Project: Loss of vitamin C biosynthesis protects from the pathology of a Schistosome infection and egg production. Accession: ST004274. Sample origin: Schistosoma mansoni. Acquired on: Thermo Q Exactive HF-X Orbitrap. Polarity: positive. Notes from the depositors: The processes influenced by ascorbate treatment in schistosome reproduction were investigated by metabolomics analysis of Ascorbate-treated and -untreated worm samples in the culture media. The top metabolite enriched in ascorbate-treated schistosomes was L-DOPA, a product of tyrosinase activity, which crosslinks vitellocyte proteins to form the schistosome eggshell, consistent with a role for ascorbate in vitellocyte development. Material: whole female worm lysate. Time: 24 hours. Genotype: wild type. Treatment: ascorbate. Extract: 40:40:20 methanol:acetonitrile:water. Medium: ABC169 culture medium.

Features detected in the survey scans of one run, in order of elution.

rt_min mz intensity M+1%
6.73 109.064 1.1e5 -
6.73 663.256 9.1e4 -
6.73 309.126 6.8e4 -
6.73 155.081 6.5e4 -
6.73 110.060 6.5e4 -
6.73 136.046 6.0e4 -
6.73 431.086 5.9e4 -
6.75 118.088 5.8e5 -
6.75 274.186 4.6e5 12
6.75 227.113 3.6e5 -
6.75 244.094 3.1e5 -
6.75 182.036 1.7e5 -
6.75 182.128 1.6e5 -
6.75 140.003 1.5e5 -
6.75 405.198 8.8e4 -
6.75 278.123 8.0e4 -
6.75 142.086 5.3e4 -
6.75 145.097 4.7e4 -
6.77 88.076 1.5e6 -
6.77 244.128 1.1e6 10
6.77 127.086 1.7e5 -
6.77 148.096 1.2e5 -
6.77 279.092 9.1e4 -
6.77 203.015 9.0e4 -
6.77 282.049 5.6e4 -
6.78 195.087 1.3e5 -
6.78 195.122 9.0e4 -
6.80 104.992 3.9e5 -
6.80 109.076 2.0e5 -
6.80 230.139 1.8e5 -
6.80 203.102 1.8e5 -
6.80 261.144 1.7e5 -
6.80 144.982 1.5e5 -
6.80 345.223 1.1e5 -
6.80 114.893 9.8e4 -
6.80 164.091 5.8e4 -
6.82 104.127 2.5e6 -
6.82 170.092 1.0e6 -
6.82 104.071 5.6e5 -
6.82 167.048 3.3e5 -
6.82 118.083 2.7e5 -
6.82 115.086 1.7e5 -
6.82 182.091 1.3e5 -
6.84 104.126 7.7e5 -
6.84 170.093 3.5e5 -
6.84 147.076 2.9e5 -
6.84 118.090 2.1e5 -
6.84 101.071 1.2e5 -
6.84 114.073 1.1e5 -
6.84 146.128 7.7e4 -
6.86 248.123 3.0e5 -
6.86 782.568 2.7e5 -
6.86 106.086 2.3e5 -
6.86 810.598 1.9e5 44
6.86 194.128 1.6e5 -
6.86 458.346 1.4e5 -
6.86 637.302 1.2e5 -
6.88 104.127 1.9e6 -
6.88 104.104 1.8e6 -
6.88 104.071 6.3e5 -
6.88 80.948 4.5e5 -
6.88 96.922 3.6e5 -
6.88 218.113 2.8e5 -
6.88 171.095 8.8e4 -
6.90 104.087 2.5e6 -
6.90 127.050 1.4e6 -
6.90 205.068 7.8e5 -
6.90 81.045 3.9e5 -
6.90 378.131 3.3e5 -
6.90 104.992 2.6e5 -
6.90 176.140 2.1e5 -
6.90 430.088 8.3e4 -
6.92 104.097 4.5e5 -
6.92 99.055 3.2e5 -
6.92 84.081 2.5e5 -
6.92 114.066 1.4e5 -
6.92 147.112 1.1e5 -
6.94 230.113 1.1e6 11
6.94 116.073 7.9e5 -
6.94 207.097 4.7e5 -
6.94 159.076 1.2e5 -
6.94 270.147 1.1e5 -
6.94 94.065 9.3e4 -
6.96 175.107 4.7e5 -
6.96 177.086 3.5e5 -
6.96 406.130 2.0e5 -
6.96 98.919 1.7e5 -
6.96 590.423 9.3e4 -
6.97 94.045 2.4e5 -
6.97 343.160 1.7e5 -
6.99 104.112 1.1e6 -
6.99 104.102 8.9e5 -
6.99 104.098 5.6e5 -
6.99 197.089 1.7e5 -
7.01 344.090 3.9e5 -
7.01 277.061 2.9e5 -
7.01 243.108 2.7e5 -
7.03 338.181 4.6e5 -
7.03 148.113 3.8e5 -
7.03 256.089 2.0e5 -
7.05 188.035 9.3e5 -
7.05 204.009 5.7e5 -
7.05 103.828 4.8e5 -
7.05 104.387 4.2e5 -
7.05 385.127 2.9e5 -
7.07 244.078 2.8e5 -
7.07 263.073 2.7e5 -
7.07 463.146 2.7e5 -
7.07 103.236 2.5e5 -
7.07 119.090 2.2e5 -
7.07 307.026 2.1e5 -
7.07 176.091 1.6e5 -
7.07 198.097 1.5e5 -
7.07 284.134 1.5e5 -
7.07 82.052 8.4e4 -
7.09 234.076 2.1e6 8
7.09 203.052 1.5e6 -
7.09 104.112 1.1e6 -
7.09 194.102 5.3e5 -
7.09 407.074 5.2e5 -
7.09 391.101 5.1e5 -
7.09 219.026 4.0e5 -
7.09 198.088 1.6e5 -
7.09 130.086 1.6e5 -
7.09 383.115 1.4e5 -
7.11 338.050 5.0e5 -
7.13 252.143 4.4e5 -
7.13 260.116 2.7e5 -
7.13 490.121 2.4e5 -
7.13 385.152 2.1e5 -
7.13 204.097 1.9e5 -
7.13 300.469 1.9e5 -
7.13 538.172 1.6e5 -
7.13 239.094 1.2e5 -
7.15 105.104 9.1e5 -
7.15 116.068 3.4e5 -
7.15 270.119 2.8e5 -
7.15 292.155 1.7e5 -
7.15 324.095 1.6e5 -
7.15 106.086 1.4e5 -
7.15 147.112 1.2e5 -
7.16 246.180 7.6e5 -
7.16 261.144 7.6e5 -
7.16 280.180 2.4e5 -
7.16 247.139 2.1e5 -
7.16 248.058 1.2e5 -
7.16 221.084 1.2e5 -
7.18 286.138 4.1e5 -
7.20 506.096 1.7e5 -
7.22 234.108 2.9e5 -
7.22 77.808 1.8e5 -
7.24 258.189 9.7e5 -
7.24 337.090 3.7e5 -
7.24 247.166 2.9e5 -
7.24 354.024 1.6e5 -
7.24 199.000 1.3e5 -
7.26 86.060 1.6e6 -
7.26 469.196 3.8e5 -
7.26 116.107 2.6e5 -
7.26 384.064 2.3e5 -
7.26 230.139 2.3e5 -
7.28 247.128 8.4e5 -
7.28 260.171 6.8e5 -
7.28 280.082 4.9e5 -
7.30 258.098 1.6e6 -
7.30 258.133 9.7e5 -
7.30 280.004 3.3e5 -
7.30 80.049 2.4e5 -
7.30 84.064 2.1e5 -
7.32 258.031 1.8e6 -
7.32 258.087 1.0e6 -
7.32 261.087 9.3e5 -
7.32 258.137 8.5e5 -
7.32 225.415 8.3e5 -
7.32 280.101 7.9e5 -
7.32 96.044 2.9e5 -
7.33 491.177 9.8e5 -
7.33 258.084 8.4e5 -
7.33 595.152 8.4e5 -
7.33 258.095 8.0e5 -
7.33 530.190 4.3e5 -
7.33 469.143 2.7e5 -
7.33 77.865 2.4e5 -
7.35 526.196 2.0e6 66
7.35 362.082 1.8e6 -
7.35 794.295 1.1e6 -
7.35 397.644 7.3e5 -
7.35 98.984 7.2e5 -
7.35 545.179 6.5e5 -
7.35 344.090 6.1e5 -
7.35 725.242 6.0e5 -
7.35 507.151 5.2e5 -
7.35 70.066 5.0e5 -
7.35 389.178 4.8e5 -
7.35 300.471 3.8e5 -
7.35 523.197 3.0e5 -
7.35 254.722 2.4e5 -
7.37 125.000 2.2e6 -
7.37 86.096 1.5e6 -
7.37 257.022 6.8e5 -
